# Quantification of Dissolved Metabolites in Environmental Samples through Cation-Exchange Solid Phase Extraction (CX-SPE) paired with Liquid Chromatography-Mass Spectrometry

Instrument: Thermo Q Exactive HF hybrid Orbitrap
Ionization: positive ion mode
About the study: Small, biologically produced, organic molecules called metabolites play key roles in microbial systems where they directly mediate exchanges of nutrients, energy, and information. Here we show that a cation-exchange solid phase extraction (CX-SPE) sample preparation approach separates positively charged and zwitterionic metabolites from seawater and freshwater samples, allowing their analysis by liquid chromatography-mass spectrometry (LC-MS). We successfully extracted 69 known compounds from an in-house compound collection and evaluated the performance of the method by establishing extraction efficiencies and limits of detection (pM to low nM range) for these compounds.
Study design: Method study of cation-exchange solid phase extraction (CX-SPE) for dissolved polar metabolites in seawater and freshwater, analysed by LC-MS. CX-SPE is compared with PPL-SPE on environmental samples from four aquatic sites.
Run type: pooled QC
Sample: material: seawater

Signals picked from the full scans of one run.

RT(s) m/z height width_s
298 283.166 2.3e4 8
298 214.180 2.0e4 8
299 126.078 3.5e4 18
299 170.027 2.1e4 15
299 86.097 1.9e4 6
300 170.081 2.5e4 19
301 340.349 2.5e4 13
301 137.070 1.9e4 8
301 196.097 1.7e4 9
302 89.060 2.4e4 12
302 119.086 2.0e4 9
302 318.155 1.9e4 23
303 444.096 1.4e5 19
303 105.045 1.4e5 17
303 269.035 1.4e5 48
303 271.152 9.7e4 51
303 237.087 3.6e4 33
303 312.041 3.5e4 47
303 407.050 3.4e4 180
303 97.051 2.7e4 13
303 100.051 2.6e4 16
303 406.057 2.6e4 48
303 145.076 2.3e4 14
303 88.022 2.2e4 19
303 212.164 2.2e4 8
303 261.160 2.2e4 5
303 204.125 2.1e4 12
303 224.092 1.9e4 10
303 168.065 1.8e4 28
304 365.207 1.3e5 269
304 112.051 1.0e5 41
304 386.042 4.7e4 21
304 119.036 4.1e4 18
304 240.142 3.6e4 20
304 227.139 3.0e4 276
304 172.097 2.6e4 49
304 399.347 2.3e4 7
304 244.264 2.3e4 15
304 439.210 2.0e4 10
304 108.081 1.7e4 6
304 591.403 1.7e4 7
305 141.047 1.2e5 28
305 404.078 8.0e4 17
305 277.199 5.4e4 145
305 262.144 3.4e4 42
305 331.202 2.6e4 8
305 315.158 2.5e4 17
305 151.033 2.5e4 5
305 229.118 2.4e4 16
305 181.113 2.4e4 29
305 117.103 2.2e4 5
305 298.176 2.2e4 7
305 785.076 1.7e4 12
306 137.059 1.1e5 21
306 573.987 1.9e4 18
306 121.076 1.7e4 11
307 60.058 2.1e5 85
307 384.222 8.6e4 55
307 339.621 6.0e4 40
307 189.066 5.4e4 22
307 531.145 3.0e4 47
307 109.102 2.9e4 163
307 179.118 2.6e4 13
307 258.108 2.3e4 13
307 502.920 2.1e4 5
307 259.148 1.9e4 13
307 100.087 1.9e4 6
307 506.039 1.8e4 18
308 347.150 6.9e4 16
308 412.992 3.2e4 47
308 210.185 2.1e4 20
308 381.110 2.0e4 6
308 292.014 1.1e5 49
308 97.042 5.8e4 17
308 397.398 2.7e4 21
308 149.060 2.7e4 64
308 135.044 2.0e4 20
308 124.112 2.0e4 17
309 252.049 3.0e4 49
309 150.113 2.9e4 39
310 388.196 3.0e4 31
310 318.170 2.8e4 52
310 209.129 2.4e4 65
310 235.913 2.3e4 64
310 371.229 2.3e4 6
310 266.007 2.1e4 13
310 252.940 2.1e4 8
310 138.055 2.1e4 19
310 252.137 2.0e4 9
310 406.223 1.8e4 15
311 615.121 6.6e4 43
311 314.180 3.8e4 53
311 424.599 3.3e4 34
311 416.215 2.5e4 13
311 227.160 2.3e4 33
312 404.032 1.6e5 46
312 223.977 1.1e5 53
312 366.211 3.3e4 57
312 288.144 2.6e4 72
312 105.034 2.4e4 18
312 434.039 2.1e4 21
312 95.050 2.1e4 38
312 323.175 2.0e4 9
312 170.097 1.7e4 19
313 400.244 2.2e5 286
313 257.153 1.7e5 41
313 530.143 1.2e5 48
313 178.123 1.1e5 275
313 124.040 1.1e5 14
313 396.395 8.7e4 51
313 192.945 7.1e4 42
313 251.985 4.6e4 30
313 224.100 3.4e4 287
313 310.311 3.4e4 53
313 211.293 3.2e4 32
313 382.110 3.1e4 27
313 212.901 2.9e4 59
313 318.300 2.6e4 51
313 251.055 2.5e4 45
313 247.166 2.0e4 10
313 82.049 1.8e4 5
314 227.212 1.0e5 434
314 277.922 4.6e4 17
314 148.993 4.2e4 47
314 335.029 4.1e4 37
314 475.297 3.8e4 45
314 161.096 3.0e4 237
314 331.202 2.4e4 7
314 224.092 2.2e4 9
314 220.169 2.0e4 19
314 371.327 1.9e4 9
315 492.324 7.0e4 181
315 489.010 6.4e4 34
315 353.207 4.3e4 70
315 700.097 3.8e4 25
315 234.185 2.9e4 55
315 103.956 1.9e4 10
316 590.064 5.4e4 34
316 158.081 4.9e4 36
316 123.941 4.1e4 39
316 118.117 3.6e4 46
316 233.915 3.1e4 94
316 256.264 3.0e4 29
316 420.006 2.9e4 42
316 243.149 2.8e4 82
316 362.900 2.5e4 17
316 257.165 2.4e4 19
316 170.027 2.3e4 12
316 98.057 2.1e4 6
316 182.118 2.0e4 6
317 103.055 5.5e4 18
317 208.170 3.2e4 274
317 241.003 2.7e4 54
317 113.060 2.1e4 50
318 193.095 1.3e5 11
318 127.050 1.1e5 7
318 181.102 8.3e4 5
318 127.125 6.7e4 9
318 173.130 3.7e4 7
318 91.095 1.9e4 12
318 182.081 1.8e4 13
319 202.109 2.2e5 7
319 138.066 2.0e5 4
319 139.087 2.0e5 4
319 195.124 1.9e5 4
319 131.082 1.9e5 5
319 134.071 1.8e5 5
319 189.114 1.8e5 4
319 117.103 1.7e5 4
319 207.124 1.6e5 5
319 153.077 1.5e5 4
319 156.077 1.5e5 5
319 162.103 1.4e5 4
319 216.124 1.4e5 4
319 204.124 1.3e5 6
319 96.056 1.3e5 7
319 232.119 1.3e5 4
319 71.061 1.3e5 4
319 144.077 1.3e5 37
319 157.097 1.2e5 4
319 141.066 1.2e5 4
319 143.082 1.1e5 4
319 229.119 1.1e5 4
319 231.134 1.0e5 4
319 107.061 1.0e5 17
319 166.123 9.6e4 7
319 135.067 9.5e4 7
319 195.088 9.4e4 4
319 246.134 9.2e4 5
319 412.390 9.2e4 4
319 155.082 9.1e4 5
319 198.124 8.8e4 4
319 354.337 8.8e4 5
319 123.056 7.6e4 11
319 153.102 7.6e4 5
319 243.135 7.6e4 5
319 191.129 7.5e4 6
319 141.113 6.8e4 5
319 244.132 6.0e4 5
319 169.097 5.8e4 7
319 100.040 5.7e4 11
319 215.103 5.7e4 8
319 114.055 5.3e4 6
319 119.061 5.3e4 10
319 130.061 4.7e4 5
319 190.098 4.0e4 6
319 153.066 3.8e4 20
319 68.050 3.6e4 35
319 217.107 3.6e4 28
319 82.066 3.3e4 20
319 230.117 3.2e4 12
320 70.066 1.7e5 23
320 135.097 7.2e4 7
320 120.056 7.0e4 15
320 144.081 4.1e4 15
320 216.066 3.2e4 40
320 119.086 2.1e4 11
321 112.062 1.0e5 11
321 382.201 2.9e4 14
321 70.041 2.6e4 22
321 147.055 2.4e4 30
321 154.050 2.3e4 7
321 140.143 2.2e4 11
321 108.045 1.9e4 24
321 94.053 1.8e4 15
322 187.058 2.2e4 7
322 226.211 2.1e4 18
322 218.211 1.9e4 32
322 249.124 1.8e4 8
323 148.112 2.6e4 89
323 151.033 2.4e4 22
323 97.051 2.4e4 17
323 279.159 2.2e4 42
323 105.070 1.9e4 17
323 439.211 1.9e4 24
324 89.060 2.0e4 26
324 159.031 1.7e4 15
325 234.185 1.8e4 19
325 298.176 1.7e4 9
326 457.069 1.9e4 9
326 113.046 1.8e4 16
326 358.234 1.8e4 5
326 82.946 1.7e4 9
327 105.045 1.4e5 45
327 245.096 2.8e4 79
327 212.258 2.3e4 17
327 255.207 2.1e4 37
327 217.089 1.7e4 15
328 116.107 1.8e5 23
328 245.981 3.5e4 13
328 318.170 2.1e4 19
329 102.055 6.3e4 53
329 401.207 1.8e4 8
330 424.140 3.4e4 18
330 170.027 2.3e4 25
330 211.108 2.0e4 14
330 371.327 1.8e4 14
330 193.159 1.7e4 10
330 78.956 1.7e4 11
331 335.978 2.1e4 7
332 179.035 2.3e4 17
332 61.049 2.0e4 11
333 220.169 2.3e4 13
333 464.993 1.7e4 8
334 89.108 2.1e4 19
335 136.994 1.2e5 25
336 299.160 1.9e4 26
336 406.223 1.8e4 15
337 84.045 7.3e4 44
337 148.060 3.2e4 17
338 164.093 2.2e4 5
338 352.047 1.9e4 12
338 412.992 1.8e4 13
339 87.056 2.3e5 28
339 211.294 2.1e4 12
339 95.050 1.9e4 28
339 105.034 1.7e4 9
339 314.092 2.0e5 33
339 136.051 9.4e4 7
339 331.202 2.3e4 31
339 281.150 2.1e4 23
339 209.013 2.0e4 12
340 132.066 3.1e4 40
340 430.019 2.3e4 17
341 252.049 2.7e4 26
341 225.123 1.9e4 18
341 244.118 1.7e4 17
343 148.039 1.8e4 8
344 214.099 1.9e5 5
344 445.383 4.6e4 45
344 166.050 2.9e4 39
344 152.071 2.8e4 56
344 445.667 2.3e4 11
344 179.064 2.1e4 22
344 256.264 2.0e4 26
344 108.045 2.0e4 7
344 211.108 1.8e4 7
344 434.039 1.7e4 7
345 381.110 2.8e4 64
345 135.081 2.1e4 31
346 136.051 1.6e5 14
346 146.118 2.7e4 38
346 212.164 2.0e4 17
347 178.986 2.4e4 103
347 61.062 2.2e4 6
347 90.055 1.8e4 13
348 274.274 2.2e5 329
348 87.092 1.4e5 4
348 412.390 1.3e5 4
348 354.336 1.1e5 5
348 405.053 8.0e4 424
348 721.508 7.5e4 288
348 336.326 7.3e4 21
348 137.082 4.6e4 7
348 352.321 3.2e4 13
348 194.104 2.6e4 15
348 180.113 2.4e4 31
348 217.108 2.3e4 6
348 216.124 2.2e4 11
348 140.118 2.2e4 8
348 175.017 2.2e4 12
348 213.196 2.2e4 17
348 191.129 2.0e4 10
348 181.109 2.0e4 24
348 316.321 1.9e4 6
348 421.048 1.8e4 5
348 247.166 1.8e4 8
348 166.123 1.8e4 7
349 444.380 1.6e5 289
349 302.305 4.5e4 115
349 656.253 4.0e4 51
349 198.149 3.3e4 49
349 261.121 3.2e4 57
349 474.145 2.9e4 11
349 138.969 2.4e4 37
349 246.134 2.4e4 17
349 410.374 2.3e4 16
349 91.095 2.0e4 17
349 461.139 1.9e4 13
349 240.142 1.9e4 6
349 315.158 1.8e4 7
350 405.200 9.7e4 54
350 236.081 2.9e4 118
350 335.159 2.1e4 31
350 189.020 1.8e4 5
352 225.033 1.1e5 18
353 145.076 2.4e4 38
353 89.108 2.2e4 7
353 155.087 2.1e4 7
353 318.170 2.0e4 43
353 493.327 2.3e4 53
353 170.027 2.3e4 9
353 164.093 2.0e4 17
353 108.081 1.9e4 13
353 132.056 1.9e4 18
354 119.069 7.0e4 6
354 540.535 3.1e4 149
354 169.097 2.4e4 8
354 370.234 2.2e4 18
354 340.123 2.1e4 11
355 411.260 2.9e4 85
355 276.108 1.7e4 9
356 227.183 2.8e4 96
356 121.029 2.8e4 320
356 91.095 2.1e4 6
356 150.091 2.0e4 5
356 401.207 2.0e4 12
356 82.945 1.8e4 17
357 503.124 5.0e4 36
357 201.131 2.7e4 21
357 212.165 2.3e4 7
357 234.185 2.2e4 27
357 298.176 1.9e4 10
357 261.160 1.8e4 16
357 151.123 1.7e4 6
357 88.022 1.7e4 7
358 140.107 2.6e4 68
358 98.097 2.6e4 82
358 416.215 2.6e4 40
358 171.085 1.8e4 4
358 179.064 1.7e4 24
358 161.092 1.7e4 9
359 201.137 1.1e5 24
359 449.338 3.3e4 116
359 134.118 3.1e4 35
359 240.142 3.0e4 56
359 210.185 2.8e4 58
359 109.102 2.7e4 6
359 695.145 2.5e4 15
359 179.035 2.4e4 16
359 717.126 2.2e4 27
359 165.139 2.1e4 18
359 226.211 1.8e4 10
360 93.022 2.2e5 12
360 140.068 1.7e5 24
360 302.244 5.0e4 69
360 79.042 3.8e4 135
360 318.300 2.9e4 35
360 474.145 2.6e4 6
360 281.150 2.4e4 9
